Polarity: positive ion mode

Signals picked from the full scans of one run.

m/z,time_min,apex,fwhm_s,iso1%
395.008,4.91,3.3e2,4,-
207.486,4.91,2.6e2,2,-
435.022,4.91,2.1e2,5,-
721.057,4.91,1.9e2,3,57
207.412,4.91,1.8e2,3,-
719.104,4.91,1.7e2,3,-
864.970,4.91,1.6e2,4,41
647.121,4.91,1.6e2,3,-
769.082,4.91,1.5e2,3,-
401.000,4.91,1.5e2,4,-
533.024,4.91,1.5e2,3,-
931.181,4.91,1.4e2,2,-
1133.093,4.91,1.4e2,3,55
861.977,4.91,1.3e2,3,-
436.015,4.92,3.3e2,4,-
394.035,4.93,2.1e2,3,-
350.112,4.94,1.3e3,3,24
574.034,4.94,6.4e2,3,30
160.042,4.94,3.8e2,3,-
178.032,4.95,8.3e2,3,-
114.035,4.95,6.2e2,3,11
279.961,4.95,1.9e2,3,-
180.033,4.95,1.3e2,3,-
573.273,5.00,1.4e2,3,-
143.960,5.06,2.3e2,532,-
520.026,5.23,4.7e2,3,-
522.023,5.23,2.8e2,3,-
222.098,5.23,2.2e2,3,-
440.068,5.23,1.5e2,3,-
575.174,5.37,5.5e2,3,34
207.065,5.37,1.5e2,4,13
117.961,5.45,1.8e2,419,-
115.964,5.65,3.8e2,441,7
158.962,5.65,1.3e2,40,-
665.284,5.67,2.0e2,3,34
809.327,5.72,1.5e2,3,39
192.050,5.82,1.7e2,3,-
635.272,5.92,2.1e2,3,-
454.085,5.95,4.0e2,3,21
534.040,5.96,1.2e3,3,21
236.111,5.96,8.3e2,3,16
398.163,5.96,4.5e2,3,23
218.103,5.96,2.5e2,3,-
538.036,5.96,1.8e2,3,-
451.074,5.96,1.6e2,4,28
138.127,5.96,1.5e2,4,-
202.125,5.96,1.4e2,4,15
292.031,5.97,2.1e2,4,-
337.106,5.97,1.7e2,3,19
488.128,5.97,1.3e2,3,-
325.104,5.98,2.8e2,4,-
355.114,5.98,2.5e2,4,32
543.205,6.09,1.4e2,4,32
342.263,6.24,2.4e2,3,21
397.040,6.32,3.7e2,3,-
599.125,6.32,1.6e2,4,26
399.038,6.32,1.4e2,3,22
525.196,6.33,2.4e2,3,-
397.039,6.57,1.6e2,3,-
163.037,7.09,3.7e2,4,10
138.980,7.40,1.4e2,537,-
220.168,7.47,2.7e2,5,-
221.174,7.47,1.4e2,4,-
277.239,7.48,1.7e2,5,22
220.081,7.52,1.7e2,5,12
521.114,8.01,2.2e2,10,-
408.988,8.02,1.6e2,9,-
477.226,8.18,2.0e3,12,37
479.227,8.20,8.5e2,11,33
234.096,8.32,4.1e2,10,-
220.169,8.60,1.8e2,11,-
177.055,9.03,1.3e2,18,-
288.289,9.24,2.2e2,21,-
209.190,9.75,1.9e2,28,-
253.216,10.03,2.3e2,11,-
337.235,10.05,1.9e2,24,23
191.180,10.05,1.3e2,24,-
184.986,10.76,1.6e2,431,-
456.677,10.98,1.7e2,21,25
100.507,11.75,5.1e2,546,-
100.012,11.77,1.4e2,530,-
496.342,11.91,1.3e2,29,32
675.233,12.16,1.5e2,8,46
657.226,12.17,3.0e2,27,57
673.238,12.23,1.9e2,3,-
111.018,12.28,5.4e2,8,-
112.016,12.28,2.4e2,7,-
149.024,12.39,2.4e2,28,-
184.986,12.45,1.4e2,112,-
673.230,12.53,1.6e2,6,-
409.273,12.77,1.4e2,28,-
353.268,13.22,3.1e2,21,-
637.269,13.26,1.4e2,21,-
656.285,13.36,2.2e2,31,-
657.294,13.38,3.4e2,35,-
658.298,13.40,1.4e2,32,-
673.290,13.42,1.5e2,28,45
638.274,13.45,1.4e2,21,-
655.280,13.46,3.0e2,24,-
689.283,13.46,1.4e2,25,47
